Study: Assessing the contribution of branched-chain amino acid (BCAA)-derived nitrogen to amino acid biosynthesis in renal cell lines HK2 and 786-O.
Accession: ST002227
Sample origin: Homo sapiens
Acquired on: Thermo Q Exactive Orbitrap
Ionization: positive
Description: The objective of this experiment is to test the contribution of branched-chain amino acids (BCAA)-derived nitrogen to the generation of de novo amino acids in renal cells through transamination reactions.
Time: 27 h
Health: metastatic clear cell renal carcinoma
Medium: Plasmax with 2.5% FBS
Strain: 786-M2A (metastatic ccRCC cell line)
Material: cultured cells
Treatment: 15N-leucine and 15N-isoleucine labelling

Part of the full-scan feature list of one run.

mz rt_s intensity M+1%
276.118 685 1.4e5 -
284.170 685 1.2e5 -
255.064 685 1.1e5 -
282.117 685 1.0e5 -
299.092 685 9.6e4 -
313.175 687 2.2e5 -
212.063 687 1.8e5 -
424.362 687 1.7e5 -
86.096 687 1.6e5 -
100.102 687 1.2e5 -
129.077 687 1.1e5 -
241.030 687 1.1e5 -
190.992 688 3.4e5 -
538.161 688 1.5e5 -
144.992 688 1.4e5 -
218.061 688 1.3e5 -
158.173 688 1.3e5 -
101.109 688 1.1e5 -
252.966 688 1.0e5 -
127.111 688 8.9e4 -
84.044 689 1.1e6 -
98.984 689 9.4e5 -
228.268 689 1.5e5 -
402.079 689 1.2e5 -
610.229 689 1.2e5 -
166.026 689 1.0e5 -
275.103 690 9.4e5 -
184.066 690 8.2e5 -
348.069 690 4.7e5 -
212.086 690 3.1e5 -
298.096 690 3.0e5 -
178.058 690 2.4e5 -
245.060 690 1.9e5 -
413.264 690 1.6e5 -
350.325 690 1.3e5 -
338.265 690 1.2e5 -
364.341 690 1.1e5 -
336.310 690 1.1e5 -
159.149 690 9.7e4 -
105.042 690 8.9e4 -
250.117 690 8.9e4 -
401.139 692 9.1e5 -
184.096 692 2.5e5 -
260.052 692 1.9e5 -
301.069 692 1.8e5 -
378.070 692 1.7e5 -
348.989 692 1.7e5 -
316.187 692 1.6e5 -
212.974 692 1.4e5 -
214.968 692 1.2e5 -
137.058 692 1.1e5 -
112.050 693 3.3e5 -
250.092 693 2.8e5 -
300.036 693 1.1e5 -
260.043 693 1.1e5 -
293.083 693 9.7e4 -
201.159 693 8.6e4 -
106.086 694 2.8e5 -
420.161 694 1.5e5 -
383.115 694 1.4e5 -
432.067 694 1.2e5 -
145.133 694 1.2e5 -
234.060 694 1.1e5 -
225.134 694 1.0e5 -
247.165 694 1.0e5 -
276.106 694 8.6e4 -
181.122 694 8.5e4 -
431.071 695 6.3e5 -
166.097 695 1.7e5 -
388.225 695 1.7e5 -
402.136 695 1.6e5 -
251.089 695 1.4e5 -
145.097 695 1.3e5 -
237.075 695 1.1e5 -
193.094 697 7.3e5 -
308.063 697 1.6e5 -
349.066 697 1.0e5 -
228.083 697 8.5e4 -
625.113 698 1.1e6 32
630.068 698 1.1e6 28
422.034 698 6.0e5 -
144.065 698 2.8e5 -
199.083 698 2.1e5 -
364.120 698 1.7e5 -
380.335 698 1.4e5 -
126.054 698 1.3e5 -
646.034 698 1.2e5 -
215.022 698 1.2e5 -
402.144 698 1.2e5 -
170.128 698 1.1e5 -
311.237 698 8.7e4 -
138.055 699 7.7e5 11
652.050 699 4.7e5 39
405.008 699 3.6e5 -
674.032 699 2.5e5 -
168.065 699 1.8e5 -
423.031 699 1.5e5 -
183.101 699 1.2e5 -
160.096 699 1.1e5 -
109.064 699 9.4e4 -
